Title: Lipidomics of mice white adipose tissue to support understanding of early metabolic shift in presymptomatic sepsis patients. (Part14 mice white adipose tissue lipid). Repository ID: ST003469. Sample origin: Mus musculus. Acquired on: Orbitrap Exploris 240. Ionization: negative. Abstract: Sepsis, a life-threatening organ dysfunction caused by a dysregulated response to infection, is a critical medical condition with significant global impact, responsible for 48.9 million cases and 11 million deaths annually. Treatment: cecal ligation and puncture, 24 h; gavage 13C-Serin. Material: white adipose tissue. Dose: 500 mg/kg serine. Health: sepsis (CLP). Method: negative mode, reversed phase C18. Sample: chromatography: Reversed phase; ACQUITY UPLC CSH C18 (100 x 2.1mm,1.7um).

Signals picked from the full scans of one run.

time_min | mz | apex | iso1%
13.86 | 949.670 | 7.5e5 | 64
13.86 | 922.659 | 7.2e5 | 63
13.86 | 875.145 | 6.4e5 | 86
13.86 | 844.646 | 6.3e5 | 64
13.86 | 706.560 | 6.2e5 | -
13.86 | 1017.658 | 5.7e5 | 53
13.86 | 809.435 | 5.1e5 | 33
13.86 | 939.641 | 4.6e5 | 61
13.86 | 655.563 | 4.3e5 | -
13.86 | 724.609 | 3.6e5 | -
13.86 | 1147.094 | 3.6e5 | 54
13.86 | 1146.095 | 2.9e5 | -
13.86 | 927.677 | 2.4e5 | 63
13.86 | 874.700 | 2.4e5 | -
13.86 | 966.660 | 2.2e5 | 66
13.86 | 1145.095 | 2.1e5 | -
13.86 | 990.648 | 1.8e5 | 72
13.86 | 792.596 | 1.8e5 | -
13.86 | 504.135 | 1.5e5 | -
13.87 | 707.574 | 9.2e5 | 43
13.87 | 798.601 | 7.3e5 | 55
13.87 | 793.516 | 6.8e5 | 57
13.87 | 794.612 | 4.5e5 | 38
13.87 | 808.576 | 4.2e5 | 60
13.87 | 870.622 | 3.5e5 | 46
13.87 | 1189.765 | 1.8e5 | 70
13.87 | 1247.218 | 1.7e5 | 100
13.87 | 733.612 | 1.7e5 | 53
13.87 | 752.557 | 1.5e5 | -
13.88 | 658.554 | 9.4e5 | 44
13.88 | 622.577 | 3.2e5 | -
13.88 | 527.447 | 2.8e5 | 31
13.88 | 716.597 | 2.3e5 | 39
13.88 | 866.588 | 1.6e5 | -
13.88 | 1265.229 | 1.4e5 | 125
13.88 | 747.442 | 1.3e5 | 72
13.89 | 833.675 | 8.1e5 | 43
13.89 | 725.605 | 7.5e5 | -
13.89 | 772.586 | 4.9e5 | 41
13.89 | 726.621 | 4.0e5 | -
13.89 | 896.643 | 4.0e5 | 66
13.89 | 1263.138 | 2.1e5 | 114
13.89 | 502.137 | 2.0e5 | -
13.89 | 901.662 | 1.4e5 | 73
13.90 | 848.615 | 4.5e5 | 55
13.90 | 818.628 | 4.2e5 | 57
13.90 | 662.608 | 2.4e5 | -
13.90 | 797.502 | 1.6e5 | 50
13.90 | 1429.117 | 1.4e5 | -
13.91 | 707.595 | 6.2e5 | -
13.91 | 758.592 | 4.9e5 | 55
13.91 | 806.607 | 1.7e5 | -
13.92 | 680.575 | 8.8e5 | 48
13.93 | 822.601 | 6.1e5 | 59
13.93 | 871.691 | 4.3e5 | 60
13.93 | 1093.222 | 2.8e5 | 59
13.93 | 1171.238 | 2.5e5 | -
13.93 | 889.701 | 2.4e5 | -
13.93 | 1365.140 | 2.2e5 | 114
13.93 | 1037.233 | 1.7e5 | -
13.93 | 1325.184 | 1.6e5 | -
13.94 | 387.097 | 8.1e5 | 29
13.94 | 240.059 | 6.1e5 | -
13.94 | 664.588 | 5.8e5 | 42
13.94 | 203.087 | 5.2e5 | -
13.94 | 737.605 | 5.1e5 | 39
13.94 | 1273.303 | 5.1e5 | 104
13.94 | 875.144 | 4.8e5 | -
13.94 | 788.604 | 3.9e5 | 71
13.94 | 1388.171 | 3.1e5 | 101
13.94 | 1097.200 | 2.9e5 | 102
13.94 | 951.234 | 2.9e5 | -
13.94 | 878.144 | 2.6e5 | -
13.94 | 1363.289 | 2.2e5 | -
13.94 | 1169.238 | 2.1e5 | 102
13.94 | 1371.179 | 1.7e5 | 93
13.94 | 1396.208 | 1.7e5 | -
13.94 | 1353.180 | 1.7e5 | -
13.94 | 1012.201 | 1.5e5 | -
13.94 | 804.578 | 1.5e5 | -
13.94 | 1011.199 | 1.4e5 | -
13.94 | 1359.300 | 1.3e5 | -
13.94 | 1294.201 | 1.3e5 | -
13.94 | 886.701 | 1.3e5 | -
13.95 | 225.025 | 7.4e5 | -
13.95 | 567.088 | 5.9e5 | 44
13.95 | 241.056 | 4.8e5 | -
13.95 | 674.608 | 3.6e5 | 69
13.95 | 824.615 | 3.5e5 | 62
13.95 | 952.233 | 2.9e5 | 80
13.95 | 298.047 | 2.8e5 | -
13.95 | 1397.211 | 2.3e5 | 94
13.95 | 1038.234 | 2.3e5 | 58
13.95 | 1091.222 | 2.2e5 | 92
13.95 | 1360.300 | 2.0e5 | 102
13.95 | 1386.173 | 1.9e5 | 116
13.95 | 299.044 | 1.9e5 | -
13.95 | 203.074 | 1.8e5 | -
13.95 | 1025.252 | 1.7e5 | 102
13.95 | 1260.285 | 1.7e5 | 92
